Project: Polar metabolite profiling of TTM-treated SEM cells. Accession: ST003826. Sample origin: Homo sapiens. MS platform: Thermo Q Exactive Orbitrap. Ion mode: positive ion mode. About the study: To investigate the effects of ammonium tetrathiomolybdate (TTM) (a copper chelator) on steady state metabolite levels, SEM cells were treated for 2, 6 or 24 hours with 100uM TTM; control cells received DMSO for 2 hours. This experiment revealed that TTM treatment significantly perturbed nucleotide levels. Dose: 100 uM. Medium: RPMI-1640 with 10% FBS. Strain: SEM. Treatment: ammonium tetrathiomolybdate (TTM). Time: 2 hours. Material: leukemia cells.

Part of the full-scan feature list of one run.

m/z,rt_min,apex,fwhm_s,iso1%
128.144,0.10,3.7e5,15,-
124.112,0.10,1.8e5,15,-
112.112,0.10,1.4e5,13,-
140.144,0.12,1.5e5,17,-
98.072,0.72,2.1e5,7,-
103.087,0.72,8.8e4,21,-
194.998,0.84,9.5e4,69,-
209.014,0.90,1.3e5,68,-
207.018,0.92,3.3e5,73,-
193.003,0.92,2.3e5,75,-
238.200,1.02,4.7e5,74,-
199.181,1.04,4.4e5,71,13
214.984,1.04,1.0e5,57,-
154.991,1.16,1.1e5,19,-
156.991,1.16,8.5e4,60,-
367.095,1.26,1.5e5,60,-
182.191,1.26,1.3e5,77,-
84.507,1.32,4.4e5,22,-
814.562,1.34,7.9e5,10,48
812.545,1.34,6.9e5,12,52
943.422,1.34,6.5e5,10,64
603.536,1.34,6.1e5,17,51
887.567,1.34,5.6e5,17,-
884.546,1.34,5.1e5,7,-
625.520,1.34,4.9e5,13,-
885.549,1.34,4.8e5,9,59
577.520,1.34,4.7e5,9,-
889.581,1.34,4.6e5,13,76
816.576,1.34,4.5e5,12,61
865.581,1.34,3.9e5,23,-
864.574,1.34,3.9e5,9,-
930.608,1.34,3.6e5,16,-
339.290,1.34,3.5e5,22,-
959.400,1.34,3.0e5,8,-
708.513,1.34,2.7e5,8,-
462.364,1.34,2.3e5,65,-
834.530,1.34,1.5e5,5,-
929.596,1.34,1.3e5,5,-
732.342,1.36,8.1e5,10,-
902.578,1.36,7.2e5,12,53
